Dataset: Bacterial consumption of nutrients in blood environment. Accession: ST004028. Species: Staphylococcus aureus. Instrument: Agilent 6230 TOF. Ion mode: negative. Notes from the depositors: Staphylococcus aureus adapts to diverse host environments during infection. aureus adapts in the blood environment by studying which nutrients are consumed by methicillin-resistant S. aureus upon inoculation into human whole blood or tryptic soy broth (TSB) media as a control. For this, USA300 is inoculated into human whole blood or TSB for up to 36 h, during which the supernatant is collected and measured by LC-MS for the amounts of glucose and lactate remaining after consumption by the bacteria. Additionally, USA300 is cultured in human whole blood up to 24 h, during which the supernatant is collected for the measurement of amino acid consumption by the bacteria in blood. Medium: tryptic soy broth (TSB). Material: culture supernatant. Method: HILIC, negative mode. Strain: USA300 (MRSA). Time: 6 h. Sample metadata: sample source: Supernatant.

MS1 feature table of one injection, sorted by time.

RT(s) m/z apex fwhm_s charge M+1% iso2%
515 621.200 5.9e3 24 1 43 -
516 173.092 1.7e4 15 - - -
516 120.927 1.1e4 98 - - -
520 326.038 6.8e3 6 - - -
521 650.515 1.3e4 97 - - -
521 428.215 8.2e3 30 - - -
522 258.048 1.1e4 12 - - -
523 288.115 1.4e4 9 - - -
523 685.360 8.2e3 22 1 41 -
523 210.065 7.9e3 13 - - -
524 677.543 8.7e3 106 - - -
525 1141.763 1.1e4 16 - - -
525 673.338 1.0e4 25 - - -
525 131.081 7.3e3 12 - - -
525 175.089 6.8e3 14 - - -
526 756.296 2.2e4 24 1 45 23
526 551.319 5.8e3 35 - - -
527 668.344 7.4e3 18 1 46 -
528 649.512 3.1e4 97 - - -
528 341.181 1.3e4 32 - - -
528 1142.766 7.7e3 14 1 53 -
528 943.642 7.1e3 18 - - -
529 252.145 2.6e4 33 - - -
529 740.322 1.2e4 22 1 48 -
529 306.071 6.2e3 8 - - -
529 824.284 5.7e3 24 1 50 -
530 672.335 2.6e4 24 - - -
530 296.089 6.0e3 10 - - -
531 228.097 2.3e4 30 - - -
531 141.922 6.8e3 212 - - -
531 90.132 6.5e3 11 - - -
531 178.070 6.0e3 56 - - -
531 827.268 5.8e3 14 1 47 -
532 488.199 2.7e4 20 1 28 -
532 481.135 1.0e4 50 - - -
532 342.180 5.8e3 31 - - -
533 526.155 1.3e4 18 1 29 19
533 120.038 1.3e4 106 - - -
533 587.128 7.1e3 16 - - -
533 111.866 6.4e3 5 - - -
